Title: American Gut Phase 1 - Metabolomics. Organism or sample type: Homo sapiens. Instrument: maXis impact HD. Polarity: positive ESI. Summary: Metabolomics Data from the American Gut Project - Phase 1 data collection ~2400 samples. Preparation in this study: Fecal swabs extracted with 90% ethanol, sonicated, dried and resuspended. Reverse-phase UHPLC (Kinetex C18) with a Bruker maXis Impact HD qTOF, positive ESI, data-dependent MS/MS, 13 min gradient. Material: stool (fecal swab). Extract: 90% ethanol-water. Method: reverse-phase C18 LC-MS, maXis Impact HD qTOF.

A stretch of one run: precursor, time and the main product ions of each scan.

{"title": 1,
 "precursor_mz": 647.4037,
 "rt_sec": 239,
 "m_z": [177.1109, 197.1144, 215.1269, 259.1557, 260.1555, 303.1749, 347.2051, 629.3718, 630.3793, 647.3995],
 "rel": [13, 11, 100, 14, 7, 15, 9, 15, 10, 23]}

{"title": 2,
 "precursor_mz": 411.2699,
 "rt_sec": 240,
 "m_z": [80.0513, 89.0608, 109.1037, 162.1289, 199.1322, 251.2020, 335.0581, 351.1390, 383.9193, 411.2725],
 "rel": [14, 11, 11, 11, 15, 13, 10, 13, 10, 100]}

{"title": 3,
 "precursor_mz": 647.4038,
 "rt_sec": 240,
 "m_z": [125.0948, 133.0837, 215.1271, 216.1310, 259.1541, 260.1625, 303.1800, 611.3695, 644.0080, 647.4093],
 "rel": [14, 12, 100, 18, 23, 13, 15, 14, 16, 20]}

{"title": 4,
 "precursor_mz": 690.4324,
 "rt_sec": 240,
 "m_z": [133.0882, 215.1262, 216.1291, 259.1536, 303.1768, 329.2020, 655.4005, 656.3891, 674.3950, 690.4354],
 "rel": [18, 100, 21, 15, 17, 10, 13, 14, 10, 80]}

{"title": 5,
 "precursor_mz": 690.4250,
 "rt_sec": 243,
 "m_z": [87.0412, 89.0569, 177.1237, 215.1258, 259.1572, 303.1786, 655.3843, 673.4043, 674.4041, 690.4320],
 "rel": [11, 8, 8, 81, 11, 10, 11, 16, 10, 100]}

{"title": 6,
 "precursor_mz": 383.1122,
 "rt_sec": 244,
 "m_z": [127.0543, 149.0609, 149.9393, 153.0571, 166.0259, 194.0219, 250.1051, 251.0691, 293.0777, 383.1123],
 "rel": [6, 6, 5, 7, 6, 6, 6, 7, 13, 100]}

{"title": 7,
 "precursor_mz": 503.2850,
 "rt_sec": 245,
 "m_z": [87.0461, 89.0575, 124.0770, 126.0962, 131.0906, 177.1087, 265.1662, 311.2025, 338.2218, 503.2831],
 "rel": [13, 18, 9, 9, 10, 28, 22, 11, 9, 100]}

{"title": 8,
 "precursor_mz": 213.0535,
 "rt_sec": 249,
 "m_z": [116.0587, 136.0791, 141.0690, 157.0620, 166.9932, 168.0546, 168.9395, 169.0648, 213.0525],
 "rel": [11, 8, 5, 7, 7, 5, 8, 10, 100]}

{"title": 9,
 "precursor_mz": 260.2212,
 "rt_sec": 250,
 "m_z": [88.0361, 88.0749, 107.0856, 109.0654, 173.0777, 187.0226, 191.1743, 202.1767, 235.1875, 260.2192],
 "rel": [8, 9, 8, 7, 6, 6, 8, 7, 10, 100]}

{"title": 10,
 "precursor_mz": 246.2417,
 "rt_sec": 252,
 "m_z": [88.0751, 102.0787, 113.0592, 124.0849, 148.0867, 203.0351, 204.1077, 211.0548, 215.0864, 246.2405],
 "rel": [9, 6, 5, 13, 6, 6, 6, 5, 6, 100]}

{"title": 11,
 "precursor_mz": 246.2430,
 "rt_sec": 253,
 "m_z": [88.0769, 106.0853, 119.0442, 169.1170, 170.1106, 203.1435, 215.0888, 223.1278, 227.0950, 246.2403],
 "rel": [4, 9, 4, 4, 6, 7, 6, 4, 4, 100]}

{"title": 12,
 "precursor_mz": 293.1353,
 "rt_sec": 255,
 "m_z": [96.0893, 116.0772, 151.0925, 166.1256, 233.1116, 255.2061, 272.0244, 275.2026, 289.9410, 293.1321],
 "rel": [6, 7, 7, 7, 16, 7, 7, 9, 11, 100]}

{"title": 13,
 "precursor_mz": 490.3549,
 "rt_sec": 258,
 "m_z": [144.1074, 178.1228, 200.9257, 355.1791, 405.7420, 430.3292, 431.3403, 470.2866, 487.2628, 488.5558],
 "rel": [79, 52, 57, 92, 57, 100, 53, 63, 61, 75]}

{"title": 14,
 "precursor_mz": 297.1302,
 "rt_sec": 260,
 "m_z": [95.0865, 149.0586, 157.1020, 186.1001, 236.1372, 237.1033, 237.1442, 237.1712, 295.1483, 297.1329],
 "rel": [8, 11, 7, 9, 9, 9, 8, 7, 15, 100]}

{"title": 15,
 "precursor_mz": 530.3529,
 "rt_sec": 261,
 "m_z": [106.0698, 107.0593, 143.1045, 144.1060, 309.1373, 362.9337, 478.6532, 513.3337, 528.2957, 530.3574],
 "rel": [10, 10, 100, 12, 11, 9, 12, 24, 15, 59]}

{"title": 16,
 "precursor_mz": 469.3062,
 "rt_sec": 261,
 "m_z": [89.0580, 133.0880, 138.0924, 143.1054, 159.1160, 210.1139, 223.1751, 238.1271, 281.0944, 467.2721],
 "rel": [21, 10, 11, 100, 9, 9, 10, 12, 9, 15]}

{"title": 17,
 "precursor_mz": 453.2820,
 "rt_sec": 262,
 "m_z": [99.0416, 177.1116, 202.1060, 215.1783, 328.9438, 331.1261, 440.0553, 450.0916, 451.2618, 453.2819],
 "rel": [6, 4, 5, 4, 5, 4, 6, 4, 8, 100]}

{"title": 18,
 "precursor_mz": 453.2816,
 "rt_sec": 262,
 "m_z": [84.0108, 119.0859, 147.1145, 310.2175, 337.0958, 353.2798, 420.9350, 428.3065, 451.2649, 453.2825],
 "rel": [5, 5, 4, 4, 4, 4, 4, 4, 5, 100]}

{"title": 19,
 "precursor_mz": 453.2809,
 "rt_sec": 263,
 "m_z": [81.0671, 88.0503, 137.9620, 314.1730, 351.2507, 369.0780, 375.2540, 395.1170, 451.1599, 453.2835],
 "rel": [5, 4, 4, 4, 4, 4, 13, 5, 4, 100]}

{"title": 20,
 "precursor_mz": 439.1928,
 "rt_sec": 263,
 "m_z": [109.1097, 144.0967, 171.1165, 319.1532, 319.7856, 379.1711, 380.1738, 437.1764, 437.2492, 439.1877],
 "rel": [7, 7, 7, 9, 7, 11, 9, 8, 13, 100]}

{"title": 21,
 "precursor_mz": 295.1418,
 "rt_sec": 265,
 "m_z": [105.0438, 107.0474, 135.1126, 141.0221, 148.0812, 155.0822, 189.0917, 190.0883, 235.1273, 293.1317],
 "rel": [6, 100, 7, 6, 10, 7, 55, 14, 7, 6]}

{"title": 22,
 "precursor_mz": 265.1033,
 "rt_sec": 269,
 "m_z": [155.9740, 203.0700, 215.2164, 240.0211, 263.1636, 265.1042],
 "rel": [6, 9, 7, 9, 6, 100]}

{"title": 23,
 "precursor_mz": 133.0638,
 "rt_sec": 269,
 "m_z": [86.0942, 103.0527, 105.0680, 113.9632, 133.0628],
 "rel": [7, 5, 15, 4, 100]}

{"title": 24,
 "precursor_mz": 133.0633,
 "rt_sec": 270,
 "m_z": [86.0952, 105.0680, 106.0357, 122.0170, 133.0633],
 "rel": [23, 11, 5, 3, 100]}

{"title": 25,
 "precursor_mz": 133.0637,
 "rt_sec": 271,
 "m_z": [86.0953, 105.0673, 113.9603, 115.0565, 133.0637],
 "rel": [13, 14, 5, 6, 100]}

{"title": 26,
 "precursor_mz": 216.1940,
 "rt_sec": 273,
 "m_z": [87.0422, 97.1006, 147.0770, 156.1754, 168.9156, 174.1825, 198.1848, 198.9676, 199.1143, 216.1951],
 "rel": [6, 3, 4, 9, 4, 67, 10, 2, 4, 100]}

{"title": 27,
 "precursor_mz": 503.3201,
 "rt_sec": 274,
 "m_z": [159.0768, 243.1103, 258.9946, 304.1966, 319.0514, 465.1443, 501.1092, 501.2668, 501.3224, 503.3229],
 "rel": [11, 12, 8, 8, 11, 14, 8, 19, 12, 100]}

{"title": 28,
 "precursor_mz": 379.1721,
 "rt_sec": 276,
 "m_z": [115.9570, 149.0931, 177.1220, 179.1606, 240.8901, 269.2134, 319.1586, 321.1566, 352.1553, 379.1753],
 "rel": [9, 8, 9, 9, 8, 8, 18, 10, 10, 100]}

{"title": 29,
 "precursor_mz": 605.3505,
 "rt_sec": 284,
 "m_z": [99.9858, 131.0834, 154.9371, 193.1299, 465.2028, 471.2272, 529.2638, 537.3155, 557.4498, 605.3523],
 "rel": [9, 15, 7, 8, 8, 11, 10, 8, 7, 100]}

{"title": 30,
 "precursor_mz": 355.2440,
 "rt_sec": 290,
 "m_z": [121.0973, 131.0845, 151.1122, 191.0604, 222.1168, 295.1647, 307.0734, 337.1849, 353.1559, 355.2421],
 "rel": [4, 4, 4, 6, 6, 7, 5, 5, 5, 100]}

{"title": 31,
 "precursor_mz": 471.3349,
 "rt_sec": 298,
 "m_z": [89.0575, 133.0847, 171.1370, 172.1401, 453.3036, 454.3085, 469.2015, 471.3336],
 "rel": [2, 3, 100, 10, 13, 5, 4, 4]}

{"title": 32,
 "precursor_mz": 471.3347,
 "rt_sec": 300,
 "m_z": [89.0576, 133.0840, 171.1370, 172.1400, 453.3054, 454.3105, 469.2057, 471.3356],
 "rel": [2, 3, 100, 11, 14, 5, 2, 4]}

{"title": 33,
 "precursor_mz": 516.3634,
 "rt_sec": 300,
 "m_z": [89.0583, 133.0845, 171.1369, 172.1407, 497.3312, 498.3320, 514.3574],
 "rel": [4, 4, 100, 8, 17, 5, 23]}

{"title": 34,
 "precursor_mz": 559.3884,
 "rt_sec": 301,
 "m_z": [89.0584, 133.0848, 171.1369, 172.1411, 541.3580, 542.3624, 559.3877],
 "rel": [5, 7, 100, 13, 17, 5, 11]}

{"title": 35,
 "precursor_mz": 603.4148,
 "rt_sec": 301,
 "m_z": [89.0592, 133.0845, 171.1367, 172.1402, 177.1113, 585.3845, 586.3873, 603.4131],
 "rel": [6, 8, 100, 10, 3, 21, 7, 23]}

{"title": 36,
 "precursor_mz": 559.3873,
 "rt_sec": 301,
 "m_z": [89.0583, 133.0843, 171.1369, 172.1404, 177.1114, 541.3575, 542.3616, 559.3879],
 "rel": [6, 4, 100, 12, 3, 16, 5, 11]}

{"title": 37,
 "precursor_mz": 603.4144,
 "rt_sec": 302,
 "m_z": [89.0585, 133.0855, 171.1368, 172.1407, 177.1107, 585.3844, 586.3907, 603.4137],
 "rel": [5, 7, 100, 11, 3, 21, 7, 22]}

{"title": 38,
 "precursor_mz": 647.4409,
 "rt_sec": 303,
 "m_z": [89.0587, 133.0842, 171.1367, 172.1402, 177.1104, 629.4100, 630.4175, 647.4411],
 "rel": [6, 6, 100, 10, 2, 16, 5, 27]}

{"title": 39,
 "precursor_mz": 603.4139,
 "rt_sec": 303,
 "m_z": [89.0576, 133.0850, 171.1369, 172.1400, 177.1091, 585.3859, 586.3863, 603.4133],
 "rel": [4, 8, 100, 11, 3, 12, 4, 13]}

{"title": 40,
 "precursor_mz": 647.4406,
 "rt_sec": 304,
 "m_z": [89.0588, 133.0853, 171.1371, 172.1406, 177.1111, 629.4113, 630.4153, 647.4421],
 "rel": [5, 7, 100, 12, 3, 19, 5, 32]}

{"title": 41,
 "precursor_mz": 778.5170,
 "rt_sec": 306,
 "m_z": [89.0572, 127.1124, 133.0839, 171.1369, 172.1399, 215.1596, 303.2172, 761.4741, 761.5060, 778.5218],
 "rel": [15, 4, 12, 100, 13, 3, 3, 5, 4, 63]}

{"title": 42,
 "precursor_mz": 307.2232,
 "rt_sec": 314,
 "m_z": [98.9825, 116.9961, 143.1051, 147.0445, 147.0787, 201.0662, 249.1096, 284.1629, 305.1579, 307.2209],
 "rel": [31, 7, 3, 3, 3, 4, 3, 3, 3, 100]}

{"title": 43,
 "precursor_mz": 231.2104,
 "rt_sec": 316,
 "m_z": [85.1007, 107.0839, 121.0984, 149.1368, 175.0341, 197.1417, 202.2158, 212.2004, 212.2356, 231.2137],
 "rel": [7, 11, 11, 11, 7, 7, 100, 21, 9, 63]}

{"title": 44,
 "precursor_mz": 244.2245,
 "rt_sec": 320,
 "m_z": [95.0153, 123.1165, 146.0397, 184.2044, 202.2166, 226.2162, 228.2017, 231.0554, 239.0017, 244.2242],
 "rel": [6, 18, 8, 8, 76, 10, 7, 10, 8, 100]}

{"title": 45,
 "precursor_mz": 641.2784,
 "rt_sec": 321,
 "m_z": [119.0834, 185.1516, 199.1454, 399.2137, 521.2328, 579.2758, 581.2534, 582.2640, 639.2962, 641.2832],
 "rel": [15, 23, 40, 20, 22, 30, 67, 26, 100, 96]}

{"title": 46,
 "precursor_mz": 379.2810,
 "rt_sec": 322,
 "m_z": [118.0737, 156.0838, 177.1370, 185.1182, 194.1607, 359.2665, 361.2767, 377.1295, 377.2620, 379.2784],
 "rel": [7, 7, 10, 15, 6, 8, 7, 8, 16, 100]}

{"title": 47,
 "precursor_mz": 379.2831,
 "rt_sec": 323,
 "m_z": [104.0687, 127.0689, 133.0878, 207.0916, 217.1193, 228.2348, 361.2374, 377.2614, 379.2812],
 "rel": [7, 7, 6, 6, 10, 8, 10, 16, 100]}

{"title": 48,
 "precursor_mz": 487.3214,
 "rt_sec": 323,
 "m_z": [133.1010, 187.1467, 247.1735, 351.2412, 413.2527, 421.1380, 437.1961, 444.1521, 449.1515, 487.3235],
 "rel": [9, 8, 8, 9, 17, 9, 11, 12, 9, 100]}

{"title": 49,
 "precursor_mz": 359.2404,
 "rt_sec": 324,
 "m_z": [81.0696, 99.0237, 163.0707, 173.1356, 221.1456, 307.2538, 346.0315, 357.1439, 357.3109, 359.2408],
 "rel": [6, 5, 7, 6, 14, 10, 6, 52, 6, 100]}

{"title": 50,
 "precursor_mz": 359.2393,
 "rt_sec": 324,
 "m_z": [104.0730, 181.1536, 215.1774, 220.0872, 242.1138, 255.1550, 353.2976, 357.1487, 357.2211, 359.2437],
 "rel": [8, 8, 9, 7, 10, 6, 6, 69, 8, 100]}

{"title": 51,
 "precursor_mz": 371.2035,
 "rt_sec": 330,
 "m_z": [117.0318, 161.0579, 177.0539, 219.0669, 245.0814, 253.0768, 285.1104, 319.2573, 369.1330, 371.2041],
 "rel": [9, 14, 33, 10, 9, 10, 14, 10, 21, 100]}

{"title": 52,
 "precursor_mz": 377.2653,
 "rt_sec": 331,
 "m_z": [81.0700, 119.0851, 129.0537, 142.1053, 149.0543, 245.1374, 247.1325, 299.1866, 335.1856, 377.2663],
 "rel": [7, 10, 11, 8, 7, 15, 11, 7, 12, 100]}

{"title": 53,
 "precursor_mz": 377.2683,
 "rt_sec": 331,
 "m_z": [79.0546, 109.0986, 149.0625, 161.1342, 185.1164, 245.1461, 299.1849, 335.1686, 375.2446, 377.2659],
 "rel": [8, 7, 7, 6, 10, 6, 6, 12, 6, 100]}

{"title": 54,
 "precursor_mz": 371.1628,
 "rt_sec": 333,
 "m_z": [95.0821, 136.0510, 145.0216, 177.0514, 178.0560, 201.1593, 285.1119, 347.1963, 369.1364, 371.1611],
 "rel": [8, 12, 16, 19, 10, 10, 45, 8, 11, 100]}

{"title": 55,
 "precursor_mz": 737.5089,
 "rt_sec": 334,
 "m_z": [209.1306, 297.1866, 316.1951, 405.1654, 421.2164, 424.1479, 695.3314, 729.3104, 734.4014, 737.5034],
 "rel": [11, 14, 8, 9, 9, 9, 7, 7, 9, 100]}

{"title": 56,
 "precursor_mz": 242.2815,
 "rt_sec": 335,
 "m_z": [83.0852, 85.0983, 95.0829, 111.0794, 111.1205, 179.1744, 189.1363, 189.1655, 207.1568, 242.2854],
 "rel": [9, 8, 21, 9, 10, 8, 18, 9, 12, 100]}

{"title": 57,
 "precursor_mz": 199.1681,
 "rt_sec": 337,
 "m_z": [85.1002, 88.0751, 102.0896, 107.0860, 116.9825, 128.9477, 130.1238, 131.0834, 181.1618, 199.1668],
 "rel": [5, 13, 7, 6, 6, 5, 7, 5, 5, 100]}

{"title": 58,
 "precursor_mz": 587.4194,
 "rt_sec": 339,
 "m_z": [89.0590, 133.0849, 177.1112, 199.1682, 200.1712, 569.3903, 570.3940, 587.4203],
 "rel": [5, 5, 2, 100, 13, 21, 7, 15]}

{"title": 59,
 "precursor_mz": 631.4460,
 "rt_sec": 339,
 "m_z": [89.0590, 133.0855, 199.1681, 200.1718, 613.4169, 614.4219, 631.4458],
 "rel": [5, 6, 100, 11, 11, 5, 16]}

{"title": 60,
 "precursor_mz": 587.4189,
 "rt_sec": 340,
 "m_z": [89.0588, 133.0838, 177.1105, 199.1682, 200.1715, 569.3893, 570.3936, 587.4196],
 "rel": [4, 7, 3, 100, 15, 20, 8, 18]}

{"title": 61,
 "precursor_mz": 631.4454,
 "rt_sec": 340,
 "m_z": [89.0581, 133.0848, 177.1102, 199.1683, 200.1705, 613.4144, 614.4187, 631.4466],
 "rel": [5, 5, 3, 100, 12, 11, 4, 15]}

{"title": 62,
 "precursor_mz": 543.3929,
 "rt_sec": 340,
 "m_z": [89.0588, 133.0851, 177.1104, 199.1682, 200.1720, 525.3632, 526.3671, 543.3917],
 "rel": [3, 4, 2, 100, 13, 16, 5, 7]}

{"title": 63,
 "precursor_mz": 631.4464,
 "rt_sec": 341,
 "m_z": [89.0583, 133.0844, 199.1684, 200.1713, 613.4151, 614.4200, 631.4448],
 "rel": [7, 6, 100, 12, 11, 3, 14]}

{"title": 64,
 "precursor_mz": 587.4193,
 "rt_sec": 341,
 "m_z": [89.0593, 133.0848, 177.1115, 199.1680, 200.1714, 419.2255, 569.3896, 570.3887, 587.4188],
 "rel": [5, 7, 2, 100, 15, 2, 13, 4, 10]}

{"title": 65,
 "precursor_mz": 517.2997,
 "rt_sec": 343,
 "m_z": [93.0676, 263.2016, 263.9966, 298.1760, 363.1535, 399.1359, 439.2787, 473.2757, 515.3484, 517.2984],
 "rel": [3, 4, 3, 3, 3, 3, 4, 3, 4, 100]}

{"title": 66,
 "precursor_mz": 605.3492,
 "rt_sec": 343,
 "m_z": [118.0913, 133.0822, 134.0936, 199.1692, 363.1583, 547.3533, 556.3458, 562.3569, 603.4276, 605.3527],
 "rel": [3, 2, 3, 3, 3, 5, 3, 2, 4, 100]}

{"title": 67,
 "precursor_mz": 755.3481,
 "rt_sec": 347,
 "m_z": [89.0567, 185.1292, 515.2585, 635.3065, 693.3455, 695.3311, 698.2181, 751.3541, 753.3577, 755.3513],
 "rel": [9, 9, 17, 10, 14, 20, 9, 12, 52, 100]}

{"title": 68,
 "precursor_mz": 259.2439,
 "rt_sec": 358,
 "m_z": [86.0577, 212.2340, 230.1830, 230.2470, 231.2462, 240.2316, 240.2661, 241.2363, 242.2315, 259.2441],
 "rel": [3, 10, 4, 100, 13, 27, 3, 14, 4, 32]}

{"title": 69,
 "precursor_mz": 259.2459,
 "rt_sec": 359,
 "m_z": [85.1022, 106.0494, 198.9478, 212.2371, 230.2469, 231.2507, 240.0678, 240.2309, 241.2379, 259.2455],
 "rel": [3, 3, 3, 10, 100, 29, 3, 38, 6, 26]}

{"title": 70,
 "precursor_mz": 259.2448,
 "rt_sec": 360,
 "m_z": [76.0754, 186.2232, 212.2370, 229.9220, 230.2473, 231.2523, 240.2325, 240.2656, 241.2324, 259.2420],
 "rel": [2, 3, 14, 3, 100, 12, 27, 3, 8, 16]}

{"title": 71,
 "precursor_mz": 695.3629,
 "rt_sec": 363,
 "m_z": [255.2134, 395.2587, 517.2834, 575.3256, 577.3100, 635.3361, 637.3218, 693.3560, 693.4241, 695.3671],
 "rel": [18, 16, 21, 15, 19, 47, 30, 30, 15, 100]}

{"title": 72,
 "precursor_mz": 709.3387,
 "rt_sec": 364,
 "m_z": [317.7069, 385.1884, 389.2543, 409.2342, 469.2635, 589.2928, 649.3275, 706.3530, 707.4163, 709.3328],
 "rel": [11, 10, 10, 12, 22, 15, 20, 13, 50, 100]}

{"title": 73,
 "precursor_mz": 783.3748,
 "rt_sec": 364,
 "m_z": [385.1783, 419.2702, 602.3353, 721.3654, 724.3632, 779.3782, 780.4050, 781.3949, 781.4665, 783.3773],
 "rel": [17, 20, 19, 21, 26, 18, 36, 69, 47, 100]}

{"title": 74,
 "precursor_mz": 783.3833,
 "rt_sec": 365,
 "m_z": [229.1440, 419.2795, 481.2944, 601.3461, 661.3582, 663.3384, 721.3828, 779.3964, 781.3918, 783.3823],
 "rel": [16, 15, 14, 14, 16, 29, 21, 14, 86, 100]}

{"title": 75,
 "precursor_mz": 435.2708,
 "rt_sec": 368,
 "m_z": [98.9837, 182.0567, 266.1487, 287.1611, 307.1516, 347.1819, 348.1834, 417.2549, 433.2515, 435.2717],
 "rel": [10, 8, 10, 6, 14, 100, 12, 16, 6, 65]}

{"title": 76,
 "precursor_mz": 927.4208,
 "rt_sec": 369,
 "m_z": [291.2246, 627.3161, 747.3627, 865.4207, 867.4062, 868.4117, 923.5825, 925.4405, 925.5677, 927.4260],
 "rel": [8, 15, 10, 11, 16, 9, 9, 24, 15, 100]}

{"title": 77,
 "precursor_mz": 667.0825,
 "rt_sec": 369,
 "m_z": [87.0421, 89.0580, 133.0854, 177.1086, 247.2026, 291.2301, 609.3271, 661.3847, 665.4213, 667.0770],
 "rel": [19, 100, 32, 21, 24, 18, 18, 24, 20, 46]}

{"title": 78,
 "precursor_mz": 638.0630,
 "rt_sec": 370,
 "m_z": [85.0991, 87.0419, 89.0589, 133.0857, 177.1120, 188.1001, 221.1382, 636.0724, 636.4045, 638.0578],
 "rel": [29, 40, 100, 87, 42, 31, 35, 35, 40, 67]}

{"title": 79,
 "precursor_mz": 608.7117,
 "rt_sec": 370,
 "m_z": [85.0985, 89.0579, 133.0848, 165.0896, 166.0882, 177.1123, 247.2072, 606.7186, 607.0618, 608.7100],
 "rel": [22, 60, 100, 19, 25, 39, 21, 25, 22, 36]}

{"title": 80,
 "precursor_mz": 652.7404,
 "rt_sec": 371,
 "m_z": [89.0581, 133.0848, 177.1106, 247.2025, 291.2303, 407.2001, 451.2299, 650.7484, 651.0809, 652.7317],
 "rel": [66, 69, 50, 48, 31, 27, 30, 54, 42, 100]}

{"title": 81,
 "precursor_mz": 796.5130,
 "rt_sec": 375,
 "m_z": [133.0849, 227.1987, 228.2049, 595.3326, 792.5602, 793.4780, 793.9799, 794.4808, 794.9880, 796.5126],
 "rel": [2, 3, 2, 2, 3, 7, 7, 3, 1, 100]}

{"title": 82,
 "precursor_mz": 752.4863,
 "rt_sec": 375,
 "m_z": [89.0587, 133.0850, 227.1991, 228.2041, 551.3023, 749.4506, 749.9547, 750.4496, 752.4860],
 "rel": [2, 2, 3, 1, 2, 7, 7, 4, 100]}

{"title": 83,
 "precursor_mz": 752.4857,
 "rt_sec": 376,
 "m_z": [133.0842, 227.1993, 228.2032, 551.3039, 749.4490, 749.9544, 750.4516, 752.4861],
 "rel": [1, 2, 2, 3, 4, 4, 2, 100]}

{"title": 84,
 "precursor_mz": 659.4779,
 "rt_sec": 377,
 "m_z": [89.0585, 133.0851, 177.1114, 227.1998, 228.2032, 641.4478, 642.4512, 659.4778],
 "rel": [5, 6, 3, 100, 13, 9, 3, 15]}

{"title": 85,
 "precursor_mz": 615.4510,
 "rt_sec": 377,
 "m_z": [89.0587, 133.0851, 177.1109, 227.1998, 228.2033, 597.4206, 598.4246, 615.4508],
 "rel": [5, 5, 3, 100, 16, 17, 6, 19]}

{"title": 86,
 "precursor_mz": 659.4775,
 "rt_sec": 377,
 "m_z": [89.0586, 133.0847, 177.1115, 227.1996, 228.2029, 641.4471, 642.4502, 659.4779],
 "rel": [6, 7, 2, 100, 16, 9, 3, 15]}

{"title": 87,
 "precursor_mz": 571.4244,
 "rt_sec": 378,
 "m_z": [89.0587, 133.0849, 177.1105, 227.1997, 228.2030, 553.3942, 554.3984, 571.4249],
 "rel": [4, 4, 2, 100, 15, 19, 6, 12]}

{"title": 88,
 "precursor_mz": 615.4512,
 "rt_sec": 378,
 "m_z": [89.0588, 133.0844, 177.1110, 227.1999, 228.2030, 597.4214, 598.4243, 615.4513],
 "rel": [4, 5, 2, 100, 15, 10, 4, 12]}

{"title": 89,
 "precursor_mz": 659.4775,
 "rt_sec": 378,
 "m_z": [89.0587, 133.0854, 177.1108, 227.1996, 228.2030, 641.4473, 642.4496, 659.4765],
 "rel": [6, 7, 3, 100, 15, 8, 3, 18]}

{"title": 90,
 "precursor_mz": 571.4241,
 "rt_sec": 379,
 "m_z": [89.0586, 133.0850, 177.1113, 227.1995, 228.2028, 553.3941, 554.3983, 571.4249],
 "rel": [4, 4, 2, 100, 15, 13, 4, 8]}

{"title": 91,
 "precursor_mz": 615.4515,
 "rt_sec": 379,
 "m_z": [89.0583, 133.0847, 177.1103, 227.1997, 228.2028, 597.4211, 598.4230, 615.4501],
 "rel": [5, 5, 2, 100, 14, 10, 3, 13]}

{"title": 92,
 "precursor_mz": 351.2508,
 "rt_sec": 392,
 "m_z": [77.0039, 123.0805, 157.9126, 179.1411, 181.1200, 183.9067, 279.8944, 307.2216, 349.2749, 351.2487],
 "rel": [3, 6, 4, 11, 4, 4, 3, 3, 22, 100]}

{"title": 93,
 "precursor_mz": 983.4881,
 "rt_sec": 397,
 "m_z": [683.3958, 741.4104, 743.4114, 803.4170, 863.4653, 923.4673, 924.4554, 980.4954, 981.4976, 983.4893],
 "rel": [8, 8, 13, 8, 12, 9, 9, 8, 51, 100]}

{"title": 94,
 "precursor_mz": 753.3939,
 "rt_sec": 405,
 "m_z": [157.1203, 453.3032, 573.3406, 633.3528, 693.3857, 694.3850, 749.4653, 750.4712, 751.4210, 751.4931],
 "rel": [29, 31, 44, 56, 91, 52, 100, 97, 95, 39]}

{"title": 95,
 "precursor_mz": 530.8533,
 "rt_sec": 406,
 "m_z": [89.0581, 231.2086, 255.2294, 256.2329, 303.1021, 341.2119, 465.7874, 529.2961, 529.3302, 530.8510],
 "rel": [12, 9, 100, 44, 11, 9, 9, 50, 36, 9]}

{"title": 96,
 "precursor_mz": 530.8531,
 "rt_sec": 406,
 "m_z": [89.0577, 131.0714, 133.0837, 177.1139, 255.2320, 256.2346, 337.7393, 351.2931, 457.2841, 529.3050],
 "rel": [17, 5, 11, 5, 100, 11, 5, 5, 6, 33]}

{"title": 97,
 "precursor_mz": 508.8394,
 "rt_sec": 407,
 "m_z": [133.0850, 177.1104, 211.2058, 227.1995, 228.2048, 255.2307, 256.2343, 500.3221, 500.8298, 507.2930],
 "rel": [9, 10, 7, 72, 11, 100, 13, 8, 8, 15]}

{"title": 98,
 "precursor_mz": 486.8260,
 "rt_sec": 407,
 "m_z": [85.0993, 89.0597, 133.0843, 166.0925, 211.2058, 233.2268, 255.2308, 256.2324, 485.3067, 486.8245],
 "rel": [8, 12, 12, 5, 5, 4, 100, 19, 20, 7]}

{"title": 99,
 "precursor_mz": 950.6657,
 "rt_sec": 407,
 "m_z": [89.0587, 117.0881, 133.0842, 177.1147, 255.2314, 256.2340, 283.2605, 299.2546, 727.4058, 950.6695],
 "rel": [9, 4, 16, 5, 100, 24, 5, 4, 4, 55]}

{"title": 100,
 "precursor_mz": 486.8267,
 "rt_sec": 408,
 "m_z": [89.0574, 144.0771, 177.1124, 211.2020, 233.2264, 255.2316, 256.2340, 333.1952, 413.2456, 485.2722],
 "rel": [8, 6, 8, 6, 6, 100, 15, 5, 10, 40]}
